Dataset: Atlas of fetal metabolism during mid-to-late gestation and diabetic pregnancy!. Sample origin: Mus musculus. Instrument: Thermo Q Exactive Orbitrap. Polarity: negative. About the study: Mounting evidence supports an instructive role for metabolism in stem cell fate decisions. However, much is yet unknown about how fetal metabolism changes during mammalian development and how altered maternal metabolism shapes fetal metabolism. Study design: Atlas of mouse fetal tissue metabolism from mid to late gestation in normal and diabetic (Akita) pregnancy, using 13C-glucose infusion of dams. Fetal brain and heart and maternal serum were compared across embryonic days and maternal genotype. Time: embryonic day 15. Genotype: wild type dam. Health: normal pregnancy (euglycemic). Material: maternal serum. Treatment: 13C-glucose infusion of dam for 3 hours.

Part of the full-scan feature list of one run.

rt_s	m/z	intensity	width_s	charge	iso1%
131	156.0650	3.8e5	52	-	-
131	172.9633	2.6e5	14	-	-
131	165.0542	2.1e5	36	-	-
131	353.0086	2.1e5	24	-	-
131	173.0518	2.0e5	14	-	-
131	280.2072	1.8e5	21	-	-
131	103.0748	1.7e5	27	-	-
131	161.1167	8.9e4	36	-	-
131	171.1124	8.3e4	36	-	-
134	249.0870	2.7e5	52	-	-
134	243.0221	1.4e5	24	-	-
134	112.9594	6.9e4	342	-	-
134	204.1227	5.1e4	24	-	-
134	91.0537	4.7e4	18	-	-
134	78.9571	4.6e4	30	-	-
137	173.0130	2.1e5	33	-	-
137	173.0208	8.1e4	18	-	-
137	173.9851	6.5e4	30	-	-
137	229.1433	4.9e4	69	-	-
140	206.1383	8.4e4	36	-	-
140	98.0232	7.3e4	120	-	-
143	182.9906	1.4e5	56	-	-
143	182.9711	1.0e5	248	-	-
143	132.0731	6.0e4	36	-	-
143	242.0060	4.9e4	30	-	-
143	160.0422	4.9e4	41	-	-
143	384.0776	4.4e4	40	-	-
143	205.1067	4.3e4	19	-	-
143	209.0441	3.2e4	37	-	-
146	99.0436	4.1e5	40	-	-
146	245.0920	3.9e5	50	1	19
146	172.9635	1.7e5	22	-	-
146	161.0805	4.6e4	69	-	-
149	133.0854	2.3e5	31	-	-
149	241.0817	2.0e5	34	-	-
149	415.0800	1.7e5	28	-	-
149	186.0756	7.9e4	57	-	-
149	138.0180	7.8e4	104	-	-
149	337.0374	7.5e4	34	-	-
149	131.0333	6.9e4	80	-	-
149	727.3703	4.5e4	18	-	-
149	96.0075	3.2e4	252	-	-
152	121.0391	3.4e5	34	-	-
152	176.0372	2.5e5	47	-	-
152	217.0162	1.6e5	31	-	-
152	98.9542	1.1e5	22	-	-
152	146.0265	1.1e5	44	-	-
152	188.0336	8.7e4	47	-	-
152	173.0438	6.0e4	79	-	-
152	127.0497	3.5e4	38	-	-
152	309.0061	3.5e4	12	-	-
155	188.0701	2.2e5	38	-	-
155	174.0215	3.6e4	38	-	-
155	295.0810	3.2e4	44	-	-
155	227.1022	2.3e4	22	-	-
158	144.0650	2.9e5	50	-	-
158	242.9817	1.8e5	47	-	-
158	263.0583	1.2e5	47	-	-
158	99.0072	9.9e4	44	-	-
158	184.9510	3.3e4	60	-	-
161	361.0445	1.9e5	54	-	-
161	184.9664	7.1e4	34	-	-
161	114.0544	2.4e4	80	-	-
161	170.9743	2.3e4	22	-	-
161	152.0700	2.2e4	83	-	-
164	367.0801	1.2e5	22	-	-
164	100.0210	4.9e4	48	-	-
164	124.9527	4.0e4	22	-	-
164	235.1172	3.1e4	47	-	-
164	125.0228	2.8e4	57	-	-
164	168.0288	2.5e4	54	-	-
164	275.0486	2.3e4	32	-	-
164	174.1120	2.2e4	25	-	-
168	142.0493	3.4e5	48	1	8
168	231.0762	1.5e5	48	1	15
168	96.9585	7.8e4	32	-	-
168	138.0544	7.1e4	45	-	-
168	211.0361	6.6e4	51	-	-
168	113.0340	6.1e4	36	-	-
168	283.0812	5.9e4	54	-	-
168	305.0089	5.4e4	19	-	-
168	336.0779	5.2e4	29	-	-
168	224.0316	5.1e4	36	-	-
168	164.9821	3.9e4	36	-	-
171	85.0279	3.8e5	48	1	5
171	137.0340	1.2e5	48	-	-
171	183.0295	1.2e5	22	-	-
171	177.0213	1.0e5	39	-	-
171	182.9557	9.7e4	28	-	-
171	116.9579	5.7e4	263	-	-
171	144.0108	5.7e4	48	-	-
171	188.0009	5.5e4	29	-	-
171	229.1181	4.0e4	51	-	-
171	194.0441	3.4e4	26	-	-
171	124.9744	3.2e4	33	-	-
171	125.0271	3.2e4	26	-	-
171	413.1369	3.1e4	33	-	-
171	174.0544	2.8e4	32	-	-
171	220.0639	2.2e4	51	-	-
171	87.0652	2.0e4	22	-	-
